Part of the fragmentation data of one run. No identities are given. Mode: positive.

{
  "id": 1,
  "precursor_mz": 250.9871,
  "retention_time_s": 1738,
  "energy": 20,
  "mz_array": [196.9670,223.9767,241.9874,250.9875],
  "intensity_array": [4250,10000,6436,6782]
}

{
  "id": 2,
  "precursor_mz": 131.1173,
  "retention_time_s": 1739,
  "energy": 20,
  "mz_array": [73.0645,86.0967],
  "intensity_array": [10000,5400]
}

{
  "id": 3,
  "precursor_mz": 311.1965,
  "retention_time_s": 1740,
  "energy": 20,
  "mz_array": [91.0541,311.1981],
  "intensity_array": [10000,4062]
}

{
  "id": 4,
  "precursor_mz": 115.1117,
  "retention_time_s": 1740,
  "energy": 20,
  "mz_array": [72.0811],
  "intensity_array": [10000]
}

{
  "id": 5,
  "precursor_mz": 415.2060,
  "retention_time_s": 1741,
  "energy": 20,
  "mz_array": [119.0873],
  "intensity_array": [10000]
}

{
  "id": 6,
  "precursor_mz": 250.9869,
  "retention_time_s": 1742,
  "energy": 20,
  "mz_array": [196.9668,223.9765,241.9864],
  "intensity_array": [5688,10000,8071]
}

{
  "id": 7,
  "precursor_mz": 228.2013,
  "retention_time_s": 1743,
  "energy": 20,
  "mz_array": [81.0694,83.0851,95.0856],
  "intensity_array": [7026,3813,10000]
}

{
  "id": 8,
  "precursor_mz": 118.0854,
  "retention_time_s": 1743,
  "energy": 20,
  "mz_array": [72.0811],
  "intensity_array": [10000]
}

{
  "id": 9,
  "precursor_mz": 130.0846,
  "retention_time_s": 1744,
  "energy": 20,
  "mz_array": [73.0652,86.0965],
  "intensity_array": [10000,4888]
}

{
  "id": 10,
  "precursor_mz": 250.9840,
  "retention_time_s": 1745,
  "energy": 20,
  "mz_array": [196.9656,223.9769,241.9868,250.9865],
  "intensity_array": [4507,10000,8203,3293]
}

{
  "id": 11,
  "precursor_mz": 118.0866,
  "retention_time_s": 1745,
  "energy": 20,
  "mz_array": [72.0807],
  "intensity_array": [10000]
}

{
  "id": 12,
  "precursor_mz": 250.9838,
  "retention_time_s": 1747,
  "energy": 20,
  "mz_array": [196.9657,223.9762,241.9874],
  "intensity_array": [4424,10000,9194]
}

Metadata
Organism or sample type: Homo sapiens
Instrument: Bruker Impact II QqTOF
Material: serum
Method: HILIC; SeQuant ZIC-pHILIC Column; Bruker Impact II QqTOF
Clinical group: compensated NAFLD-related cirrhosis
Sample: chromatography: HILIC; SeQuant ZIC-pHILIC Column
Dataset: Cirrhosis-related metabolomics study
Accession: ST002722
